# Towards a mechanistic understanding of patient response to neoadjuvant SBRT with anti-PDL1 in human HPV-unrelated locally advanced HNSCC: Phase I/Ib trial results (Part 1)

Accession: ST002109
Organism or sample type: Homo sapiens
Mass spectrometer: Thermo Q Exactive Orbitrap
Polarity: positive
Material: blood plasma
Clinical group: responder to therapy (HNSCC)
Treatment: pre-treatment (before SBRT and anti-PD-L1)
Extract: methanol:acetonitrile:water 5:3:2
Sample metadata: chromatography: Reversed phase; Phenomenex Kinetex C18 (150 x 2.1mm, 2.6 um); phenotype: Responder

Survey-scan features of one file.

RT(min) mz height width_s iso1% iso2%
0.64 74.061 1.3e7 1 3 -
0.64 136.048 1.1e7 1 4 28
0.64 90.056 9.7e6 2 4 -
0.64 130.050 8.2e6 4 6 -
0.64 147.076 8.0e6 3 6 -
0.64 80.949 7.1e6 4 - -
0.64 129.066 6.7e6 1 5 -
0.64 383.115 6.3e6 1 14 -
0.64 76.076 5.4e6 1 - -
0.64 94.066 4.7e6 1 - -
0.64 169.058 4.6e6 3 - -
0.64 120.066 2.8e6 2 - -
0.64 82.946 2.7e6 4 - -
0.64 261.011 2.0e6 3 6 23
0.64 76.040 1.7e6 12 - -
0.64 206.894 1.7e6 1 - -
0.64 318.969 1.4e6 3 - -
0.64 148.060 1.4e6 3 - -
0.64 208.891 1.1e6 1 - -
0.64 156.042 1.1e6 1 - -
0.64 198.862 9.9e5 3 - -
0.64 176.103 9.6e5 2 - -
0.64 160.097 9.4e5 4 - -
0.64 320.966 8.9e5 3 - -
0.64 169.986 8.7e5 3 - -
0.64 151.048 8.7e5 3 - -
0.64 122.027 8.7e5 2 - -
0.64 328.998 8.4e5 1 - -
0.64 115.064 8.1e5 1 - -
0.64 198.085 7.5e5 2 - -
0.64 248.999 7.4e5 1 - -
0.64 148.004 7.4e5 3 - -
0.64 102.055 6.9e5 4 - -
0.64 376.928 6.2e5 3 - -
0.64 106.050 5.9e5 3 - -
0.64 152.032 5.7e5 3 - -
0.64 192.024 5.5e5 3 - -
0.64 159.076 5.4e5 3 - -
0.64 177.024 5.2e5 3 - -
0.64 306.957 4.5e5 1 - -
0.64 154.059 4.4e5 1 - -
0.64 110.020 4.1e5 4 - -
0.64 499.033 4.0e5 1 - -
0.64 96.922 3.9e5 4 - -
0.64 152.022 3.5e5 1 - -
0.64 258.818 3.4e5 3 - -
0.64 308.954 3.4e5 2 - -
0.65 146.117 1.2e6 2 - -
0.65 160.034 1.2e6 2 - -
0.65 196.865 1.1e6 3 - -
0.65 160.037 7.7e5 1 - -
0.65 378.925 5.4e5 3 - -
0.65 116.071 8.6e7 1 6 -
0.65 166.084 1.6e7 1 - -
0.65 70.066 4.7e6 1 - -
0.65 83.022 2.3e6 2 - -
0.65 187.057 9.0e5 2 - -
0.65 152.068 5.3e5 1 - -
0.65 175.108 3.6e5 1 - -
0.65 229.118 3.5e5 1 - -
0.66 86.097 2.2e8 1 6 -
0.66 144.102 7.7e7 1 7 -
0.66 118.086 5.8e7 2 6 4
0.66 204.123 2.3e7 1 10 -
0.66 182.081 1.6e7 1 - -
0.66 72.082 1.5e7 1 - -
0.66 130.086 1.1e7 1 7 -
0.66 169.035 5.7e6 1 6 -
0.66 165.055 4.4e6 1 - -
0.66 160.133 3.8e6 1 - -
0.66 137.046 3.8e6 1 - -
0.66 136.076 3.7e6 1 - -
0.66 212.999 3.1e6 1 - -
0.66 135.003 3.1e6 6 4 -
0.66 270.958 3.0e6 1 - -
0.66 226.045 2.6e6 1 - -
0.66 229.154 2.3e6 1 13 -
0.66 102.128 2.0e6 1 - -
0.66 133.032 1.9e6 1 - -
0.66 159.028 1.8e6 1 - -
0.66 123.044 1.3e6 1 - -
0.66 218.138 1.1e6 1 - -
0.66 215.016 1.1e6 1 - -
0.66 119.016 1.1e6 1 - -
0.66 248.976 9.9e5 1 - -
0.66 176.066 9.3e5 1 - -
0.66 87.094 9.0e5 1 - -
0.66 272.955 9.0e5 1 - -
0.66 267.058 8.9e5 1 - -
0.66 221.003 8.8e5 1 - -
0.66 247.042 8.6e5 1 - -
0.66 110.060 8.6e5 1 - -
0.66 291.069 8.0e5 1 - -
0.66 234.981 7.8e5 1 - -
0.66 84.081 7.4e5 5 - -
0.66 172.977 6.9e5 2 - -
0.66 207.162 6.9e5 1 - -
0.66 148.097 6.6e5 1 - -
0.66 145.049 6.5e5 66 - -
0.66 139.050 6.1e5 1 - -
0.66 261.058 6.1e5 1 - -
0.66 158.117 4.8e5 1 - -
0.66 174.014 4.7e5 1 - -
0.66 259.078 4.6e5 1 - -
0.66 268.104 4.6e5 2 - -
0.66 236.998 4.4e5 2 - -
0.66 182.985 4.1e5 3 - -
0.66 151.062 4.0e5 1 - -
0.66 112.040 3.9e5 2 - -
0.66 154.990 3.7e5 3 - -
0.66 172.133 3.6e5 1 - -
0.66 124.076 3.5e5 1 - -
0.66 132.102 2.4e7 2 6 -
0.66 217.104 7.0e5 3 - -
0.66 148.043 6.9e5 2 - -
0.66 205.097 6.6e5 2 12 -
0.66 132.987 5.0e5 2 - -
0.67 166.086 3.6e6 2 10 -
0.67 167.013 7.4e5 2 - -
0.67 188.071 6.1e5 2 - -
0.67 241.031 5.5e5 4 - -
0.68 631.803 1.6e6 3 12 -
0.68 636.758 1.3e6 2 12 -
0.68 323.011 1.3e6 2 8 -
0.68 138.906 9.2e5 3 - -
0.68 153.066 7.1e5 2 - -
0.68 256.820 5.9e5 3 - -
0.68 140.903 5.9e5 3 - -
0.68 254.823 4.9e5 3 - -
0.68 126.055 3.7e5 69 - -
0.68 142.948 4.2e6 3 - -
0.68 164.930 3.5e6 2 - -
0.68 659.834 3.0e6 4 15 -
0.68 699.865 2.3e6 2 20 -
0.68 222.888 7.0e5 2 - -
0.68 102.067 6.8e5 4 - -
0.68 198.097 6.6e5 3 - -
0.68 84.045 6.0e5 13 - -
0.68 96.045 5.9e5 3 - -
0.68 126.022 5.8e5 4 - -
0.68 262.907 4.7e5 3 - -
0.68 614.776 4.5e5 3 - -
0.69 79.022 2.2e6 9 - -
0.70 88.076 5.6e5 10 - -
0.70 101.071 3.5e5 8 - -
0.70 98.985 5.3e6 6 - -
0.70 140.011 1.4e6 5 - -
0.70 136.062 8.0e5 69 - -
0.74 146.027 1.0e6 5 - -
0.74 113.060 6.4e5 11 8 -
0.74 123.055 5.6e5 10 6 -
0.77 127.039 6.1e5 67 - -
0.79 281.922 1.0e6 3 5 33
0.79 236.998 5.5e5 3 9 -
0.79 322.949 4.9e5 3 9 34
0.80 242.982 2.2e6 3 6 -
0.80 291.951 4.9e5 3 9 -
0.80 219.966 4.2e5 3 - -
0.81 473.949 1.4e6 2 15 27
0.81 223.063 1.3e6 68 - -
0.81 371.101 9.3e5 68 30 -
0.81 297.082 5.1e5 67 - -
0.81 437.972 7.3e6 4 - -
0.82 238.092 7.2e5 6 11 -
0.83 182.081 1.9e6 7 - -
0.83 438.978 1.4e6 7 - -
0.83 165.055 4.6e5 7 - -
0.83 143.034 4.3e5 6 - -
0.83 435.977 4.2e5 4 20 -
0.83 152.034 3.7e5 4 8 -
0.84 210.060 1.1e8 5 7 1
0.84 215.016 6.1e7 7 7 1
0.84 193.034 3.5e7 5 7 1
0.84 129.018 3.0e7 4 6 1
0.84 147.029 2.5e7 4 6 1
0.84 139.002 1.3e7 5 7 1
0.84 157.013 7.0e6 4 7 1
0.84 111.008 7.0e6 5 6 1
0.84 230.990 2.4e6 6 - -
0.84 407.043 2.4e6 6 16 4
0.84 402.087 2.2e6 4 14 4
0.84 393.982 1.5e6 5 14 -
0.84 409.019 1.4e6 8 14 4
0.84 68.998 1.2e6 4 - -
0.84 615.035 7.2e5 8 23 8
0.84 87.008 5.9e5 4 - -
0.84 256.042 4.6e5 6 - -
0.84 234.060 4.3e5 4 - -
0.84 188.055 3.9e5 4 - -
0.84 211.058 3.6e5 4 - -
0.84 786.140 3.5e5 4 29 -
0.84 175.024 2.2e7 5 7 -
0.84 308.021 1.7e6 5 20 -
0.84 293.097 4.4e5 10 10 -
0.86 132.102 4.2e6 9 7 -
0.86 125.107 3.7e5 3 - -
0.87 212.008 1.3e6 8 - -
0.88 123.055 4.2e5 59 - -
0.89 116.071 4.9e5 39 - -
0.90 628.194 4.1e5 66 54 38
0.90 389.111 3.8e5 32 25 -
0.93 287.980 3.5e5 9 9 -
0.93 423.007 3.4e5 11 15 -
0.95 236.998 3.6e5 15 - -
1.12 166.086 2.1e6 22 11 -
1.12 90.527 7.3e5 42 - -
1.12 167.013 5.2e5 32 - -
1.12 158.003 4.4e5 37 - -
1.12 94.046 3.7e5 42 - -
1.12 98.513 3.7e5 43 - -
1.17 104.107 1.3e6 11 6 -
1.17 102.034 1.3e6 32 - -
1.20 120.081 1.1e6 22 - -
1.20 125.986 4.0e5 35 - -
1.31 113.964 3.9e5 44 - -
1.36 105.091 1.0e6 21 - -
1.36 182.985 4.5e5 43 - -
1.40 100.076 2.0e6 25 - -
1.40 99.532 4.0e5 43 - -
1.43 69.071 4.5e5 21 - -
1.44 87.081 2.2e6 21 - -
1.60 149.023 3.5e5 69 - -
1.63 554.175 5.7e5 64 47 -
1.63 505.906 4.4e5 12 10 -
1.63 84.045 3.5e5 65 - -
1.63 158.961 4.0e5 25 - -
1.70 659.833 5.3e6 5 13 -
1.70 195.123 4.0e5 68 - -
1.71 673.813 3.7e5 2 62 -
1.72 631.802 1.6e8 3 11 1
1.72 614.776 8.0e7 2 12 1
1.72 360.967 2.6e7 3 11 1
1.72 632.786 5.2e6 2 - -
1.72 636.758 3.3e6 6 13 -
1.72 487.872 1.5e6 2 13 -
1.72 655.802 1.3e6 2 14 5
1.72 124.039 3.5e5 8 - -
1.72 652.732 5.2e5 5 - -
1.73 205.097 1.7e7 1 13 1
1.73 188.070 1.5e7 1 11 -
1.73 818.865 5.8e6 2 26 5
1.73 794.840 8.1e5 2 21 -
1.73 239.149 5.7e5 1 - -
1.73 129.055 5.6e5 2 - -
1.73 146.060 5.5e5 1 - -
1.73 367.891 4.3e5 6 - -
1.73 159.092 3.4e5 1 - -
1.73 181.072 5.4e6 2 8 -
1.74 104.107 8.8e5 2 - -
1.74 344.227 6.5e5 2 17 -
1.74 111.039 5.5e5 4 - -
1.74 505.907 5.4e5 1 - -
1.75 167.013 5.6e5 3 - -
1.75 388.253 4.2e5 2 - -
1.75 182.985 4.0e5 3 - -
1.75 253.164 3.5e5 1 - -
1.76 102.034 1.7e6 3 - -
1.76 111.021 4.5e5 4 - -
1.76 139.075 2.0e6 3 9 -
1.76 486.864 8.8e5 2 - -
1.76 94.046 5.4e5 4 - -
1.76 130.159 4.4e5 2 - -
1.76 223.154 3.5e5 2 - -
1.77 195.087 1.3e7 2 9 -
1.77 265.118 3.2e6 2 14 -
1.77 129.102 1.2e6 2 - -
1.78 829.695 3.8e5 1 - -
1.79 187.096 6.3e7 2 10 1
1.79 205.107 9.1e6 2 10 -
1.79 227.089 9.0e6 2 10 -
1.79 129.055 3.3e6 2 8 -
1.79 111.044 1.8e6 2 - -
1.79 147.065 1.3e6 2 - -
1.79 101.060 1.3e6 2 - -
1.79 222.133 9.1e5 2 - -
1.79 663.958 5.3e5 1 - -
1.79 737.508 5.2e5 2 - -
1.79 737.618 5.0e5 2 72 -
1.79 169.086 4.9e5 2 - -
1.79 83.050 4.3e5 2 - -
1.79 829.821 4.1e5 2 - -
1.79 664.058 3.6e5 2 - -
1.79 84.058 3.7e5 6 - -
1.81 138.055 7.3e5 3 - -
1.81 274.092 3.5e5 3 - -
1.82 114.092 2.0e7 2 6 -
1.82 286.201 8.6e5 3 - -
1.82 155.118 4.3e5 2 - -
1.82 211.144 4.2e5 3 - -
1.82 218.211 3.6e5 3 - -
1.83 240.180 8.1e5 2 - -
1.83 167.013 3.6e5 3 - -
1.83 110.020 1.5e6 8 - -
1.83 122.547 5.8e5 6 - -
1.84 245.138 3.0e6 3 13 -
1.84 285.130 2.0e6 2 12 -
1.84 154.990 7.1e5 7 - -
1.84 280.175 4.7e5 3 - -
1.84 111.039 3.5e5 3 - -
1.85 263.149 1.5e6 2 13 -
1.85 308.206 7.2e5 2 - -
1.85 128.107 3.6e6 3 7 -
1.85 310.201 8.5e5 3 18 -
1.85 177.091 7.4e5 2 - -
1.86 87.081 9.2e5 3 - -
1.86 177.073 6.9e5 3 20 -
1.86 288.217 5.2e5 3 - -
1.86 487.251 2.1e6 3 27 -
1.86 105.091 1.6e6 3 - -
1.86 69.071 7.2e5 2 - -
1.87 215.128 1.2e8 3 12 1
1.87 233.138 1.1e8 3 12 1
1.87 255.120 4.0e7 3 13 1
1.87 129.055 1.9e7 3 7 1
1.87 250.165 1.4e7 3 12 1
1.87 147.065 1.4e7 3 7 -
1.87 111.044 7.5e6 3 6 -
1.87 101.060 6.6e6 3 7 -
1.87 197.117 5.2e6 3 11 -
1.87 278.196 3.2e6 3 14 -
1.87 256.154 2.8e6 3 15 -
1.87 179.106 6.7e5 3 - -
1.87 252.111 5.6e5 3 22 -
1.87 509.233 4.7e5 3 24 -
1.87 519.188 3.7e5 2 - -
1.87 170.081 3.7e5 3 - -
1.87 146.117 3.5e5 3 - -
1.87 84.064 5.4e6 12 3 -
1.87 271.094 1.8e6 3 14 8
1.87 97.077 1.3e6 12 7 -
1.87 153.091 1.1e6 3 - -
1.87 568.339 1.0e6 4 36 -
1.87 104.107 6.8e5 2 - -
1.87 142.086 4.1e5 3 - -
1.87 503.216 3.9e5 2 - -
1.87 239.146 3.5e5 3 - -
1.88 83.061 1.1e8 13 0 -
1.88 254.059 9.3e7 2 10 4
1.88 296.070 7.1e6 2 14 6
1.88 187.096 7.1e6 3 10 -
1.88 350.180 6.6e6 2 17 -
1.88 522.355 4.1e6 5 28 -
1.88 74.097 3.5e6 9 5 -
1.88 355.136 3.1e6 2 18 -
1.88 333.154 2.9e6 2 14 -
1.88 84.081 2.1e6 9 6 -
1.88 276.041 1.7e6 3 10 -
1.88 114.074 1.1e6 7 - -
1.88 299.117 1.1e6 3 12 -
1.88 113.060 6.5e5 9 - -
1.88 205.107 4.6e5 2 - -
1.88 108.045 3.9e5 3 - -
1.88 167.047 1.4e6 3 - -
1.88 156.011 1.2e6 3 - -
1.88 84.058 9.8e5 10 - -
1.88 275.102 5.8e5 2 - -
1.88 554.175 4.1e5 9 - -
1.89 253.120 7.8e6 3 11 -
1.89 298.177 1.4e6 3 14 -
1.89 213.196 1.2e6 3 12 -
1.89 246.243 4.3e5 3 - -
1.90 163.133 4.1e5 4 - -
1.90 229.143 4.4e5 3 - -
1.91 494.323 1.9e6 5 23 -
1.91 273.169 1.6e6 2 12 -
1.91 314.232 7.8e5 3 22 -
1.91 186.131 6.1e5 8 10 -
1.91 111.021 5.9e5 9 - -
1.91 102.128 4.6e5 13 - -
1.91 408.222 6.3e6 2 19 3
1.91 373.185 4.0e6 2 21 3
1.91 413.178 3.1e6 2 21 3
1.91 520.339 3.0e6 7 30 -
1.91 391.196 1.1e6 2 23 -
1.91 336.238 6.2e5 2 18 -
1.91 191.106 5.5e5 3 11 -
1.91 384.170 5.2e5 3 - -
1.91 291.180 3.4e5 4 16 -
1.93 361.185 1.6e7 4 18 3
1.93 378.212 1.4e7 3 20 3
1.93 343.175 3.9e6 4 21 3
1.93 383.167 3.0e6 3 - -
1.93 406.243 2.3e6 3 19 -
1.93 184.073 1.3e6 10 - -
1.93 316.248 8.8e5 3 18 -
1.93 183.078 6.7e5 3 - -
1.95 760.583 7.1e6 10 46 12
1.95 436.253 6.9e6 4 22 3
1.95 524.370 4.8e6 10 31 5
1.95 464.285 2.5e6 6 25 -
1.95 441.209 2.3e6 4 22 4
1.95 783.571 1.7e6 9 - -
1.95 703.574 1.2e6 10 46 -
1.95 169.086 1.0e6 3 9 -
1.95 734.568 9.9e5 9 46 12
1.95 701.558 8.2e5 10 40 -
1.95 774.599 7.8e5 10 55 13
1.95 808.583 7.6e5 10 - -
1.95 806.568 7.1e5 10 - -
1.95 785.587 4.6e5 9 - -
